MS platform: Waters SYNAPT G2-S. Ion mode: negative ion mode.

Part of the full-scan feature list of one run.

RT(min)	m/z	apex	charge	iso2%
0.37	468.891	1.8e2	-	-
0.77	354.828	1.1e3	-	-
0.77	163.024	1.0e3	-	-
0.77	337.073	7.5e2	-	-
0.85	163.060	1.5e3	-	-
0.85	189.980	1.4e3	-	-
0.91	254.855	7.4e2	-	-
0.99	387.989	1.4e3	-	-
0.99	436.994	1.1e3	-	-
0.99	178.964	1.0e3	-	-
0.99	151.887	8.5e2	-	-
0.99	152.894	7.8e2	-	-
0.99	168.889	7.1e2	-	-
1.05	354.929	1.6e3	-	-
1.05	199.940	1.3e3	-	-
1.05	292.956	1.1e3	-	-
1.05	213.000	1.1e3	-	-
1.05	556.941	9.3e2	-	-
1.05	568.935	8.0e2	-	-
1.05	180.911	6.8e2	-	-
1.05	289.934	4.3e2	-	-
1.05	130.050	3.2e2	-	-
1.11	160.061	1.5e3	-	-
1.11	270.948	1.1e3	-	-
1.11	217.975	6.9e2	-	-
1.11	177.039	5.7e2	-	-
1.11	418.982	4.8e2	-	-
1.19	141.019	1.6e3	-	-
1.19	236.968	1.3e3	-	-
1.19	308.983	1.2e3	-	-
1.19	110.024	1.1e3	-	-
1.19	383.113	9.6e2	-	-
1.19	199.071	7.5e2	-	-
1.19	115.040	7.3e2	-	-
1.19	173.081	6.6e2	-	-
1.19	237.007	5.7e2	-	-
1.19	282.946	4.7e2	-	-
1.24	218.012	1.2e3	-	-
1.24	286.102	1.2e3	-	-
1.24	127.051	1.0e3	-	-
1.24	174.076	9.6e2	-	-
1.24	280.988	8.5e2	-	-
1.24	121.029	5.1e2	-	-
1.24	146.046	3.1e2	-	-
1.32	173.093	1.6e3	-	-
1.32	172.061	1.2e3	-	-
1.32	199.021	6.9e2	-	-
1.32	302.973	5.7e2	-	-
1.32	157.050	4.2e2	-	-
1.38	186.076	8.3e2	-	-
1.38	242.044	6.6e2	-	-
1.38	152.071	6.1e2	-	-
1.38	235.070	5.2e2	-	-
1.38	186.928	4.0e2	-	-
1.38	231.097	3.8e2	-	-
1.46	171.027	1.2e3	-	-
1.46	320.931	7.4e2	-	-
1.46	226.032	5.6e2	-	-
1.52	250.092	1.4e3	-	-
1.52	174.955	8.8e2	-	-
1.52	250.037	8.2e2	-	-
1.52	340.101	8.0e2	-	-
1.52	244.995	7.1e2	-	-
1.52	243.047	5.1e2	-	-
1.52	145.930	5.1e2	-	-
1.52	112.985	4.2e2	-	-
1.58	409.002	9.2e2	-	-
1.66	395.041	1.3e3	-	-
1.66	122.023	1.3e3	-	-
1.66	238.994	1.0e3	-	-
1.66	271.003	9.8e2	-	-
1.66	367.118	8.4e2	-	-
1.72	203.996	1.5e3	-	-
1.72	281.030	1.4e3	-	-
1.72	307.046	6.5e2	-	-
1.86	365.103	1.6e3	-	-
1.86	157.013	1.2e3	-	-
1.86	419.114	1.1e3	-	-
1.86	359.152	8.2e2	-	-
1.94	287.074	1.5e3	-	-
1.94	199.060	1.4e3	-	-
1.94	229.070	8.4e2	-	-
2.00	415.081	1.3e3	-	-
2.00	445.126	9.4e2	-	-
2.00	483.103	8.0e2	-	-
2.06	405.133	1.4e3	-	-
2.06	345.114	1.4e3	-	-
2.06	485.121	1.4e3	-	-
2.06	293.120	1.2e3	-	-
2.06	360.096	1.2e3	-	-
2.06	457.127	1.1e3	-	-
2.06	171.065	1.0e3	-	-
2.06	389.140	9.9e2	-	-
2.06	251.054	8.9e2	-	-
2.14	327.014	1.6e3	-	-
2.20	467.111	1.2e3	-	-
2.20	361.052	1.1e3	-	-
2.20	481.126	9.0e2	-	-
2.28	391.155	1.5e3	-	-
2.28	241.070	1.3e3	-	-
2.28	253.069	1.1e3	-	-
2.28	373.144	1.1e3	-	-
2.28	290.104	1.1e3	-	-
2.34	355.045	1.5e3	-	-
2.34	304.081	1.4e3	-	-
2.34	320.113	1.4e3	-	-
2.34	337.088	1.3e3	-	-
2.34	300.998	1.3e3	-	-
2.34	331.009	9.6e2	-	-
2.34	318.098	7.4e2	-	-
2.42	175.039	1.4e3	-	-
2.42	479.111	1.3e3	-	-
2.42	443.148	1.1e3	-	-
2.48	219.064	1.5e3	-	-
2.48	235.059	1.5e3	-	-
2.48	425.139	1.3e3	-	-
2.48	423.123	1.2e3	-	-
2.48	396.095	1.1e3	-	-
2.48	493.127	8.7e2	-	-
2.54	423.084	1.5e3	-	-
2.54	257.100	1.4e3	-	-
2.54	181.086	8.3e2	-	-
2.62	103.003	1.5e3	-	-
2.62	343.045	1.5e3	-	-
2.62	249.074	7.1e2	-	-
2.68	413.139	1.6e3	-	-
2.68	225.112	1.4e3	-	-
2.68	427.191	1.4e3	-	-
2.68	205.049	1.4e3	-	-
2.68	463.117	9.9e2	-	-
2.68	445.202	9.9e2	-	-
2.68	334.127	8.6e2	-	-
2.76	470.167	8.6e2	-	-
2.90	297.005	1.4e3	-	-
2.90	447.217	1.0e3	-	-
3.02	427.192	1.6e3	-	-
3.02	269.010	1.0e3	-	-
3.10	171.102	1.5e3	-	-
3.10	319.136	1.5e3	-	-
3.10	427.154	1.4e3	-	-
3.10	353.083	1.4e3	-	-
3.10	519.143	8.9e2	-	-
3.10	153.055	7.1e2	-	-
3.10	589.183	7.0e2	-	-
3.10	235.094	6.5e2	-	-
3.10	419.185	5.7e2	-	-
3.10	483.144	5.2e2	-	-
3.10	417.170	5.1e2	-	-
3.10	315.179	4.8e2	-	-
3.10	245.079	4.3e2	-	-
3.10	521.121	3.6e2	-	-
3.16	445.201	1.6e3	-	-
3.16	329.120	1.5e3	-	-
3.16	443.148	1.3e3	-	-
3.16	461.100	1.2e3	-	-
3.16	449.101	1.1e3	-	-
3.16	358.195	7.2e2	-	-
3.16	435.124	7.1e2	-	-
3.16	223.096	5.5e2	-	-
3.16	491.109	3.3e2	-	-
3.24	303.051	1.5e3	-	-
3.24	371.129	1.4e3	-	-
3.24	445.183	1.3e3	-	-
3.24	507.142	1.3e3	-	-
3.24	397.145	1.2e3	-	-
3.24	335.116	1.2e3	-	-
3.24	467.147	1.0e3	-	-
3.24	295.046	1.0e3	-	-
3.24	491.148	9.3e2	-	-
3.24	465.133	8.0e2	-	-
3.24	315.051	7.8e2	-	-
3.24	351.103	4.7e2	-	-
3.24	449.095	4.0e2	-	-
3.24	109.029	3.4e2	-	-
3.24	259.059	3.0e2	-	-
3.30	451.115	1.6e3	-	-
3.30	185.117	1.3e3	-	-
3.30	399.144	1.1e3	-	-
3.30	433.108	8.7e2	-	-
3.30	341.120	7.1e2	-	-
3.30	291.084	6.9e2	-	-
3.30	325.034	6.9e2	-	-
3.38	355.046	1.5e3	-	-
3.38	251.089	8.9e2	-	-
3.38	307.113	7.3e2	-	-
3.38	233.080	7.1e2	-	-
3.38	215.127	5.8e2	-	-
3.38	318.134	5.4e2	-	-
3.38	441.170	5.3e2	-	-
3.38	332.113	5.3e2	-	-
3.38	151.076	5.2e2	-	-
3.44	195.065	1.6e3	-	-
3.44	429.207	9.6e2	-	-
3.44	167.071	8.9e2	-	-
3.44	283.116	8.5e2	-	-
3.44	449.140	4.3e2	-	-
3.44	509.157	4.1e2	-	-
3.50	313.161	9.2e2	-	-
3.50	229.107	8.8e2	-	-
3.50	277.105	7.2e2	-	-
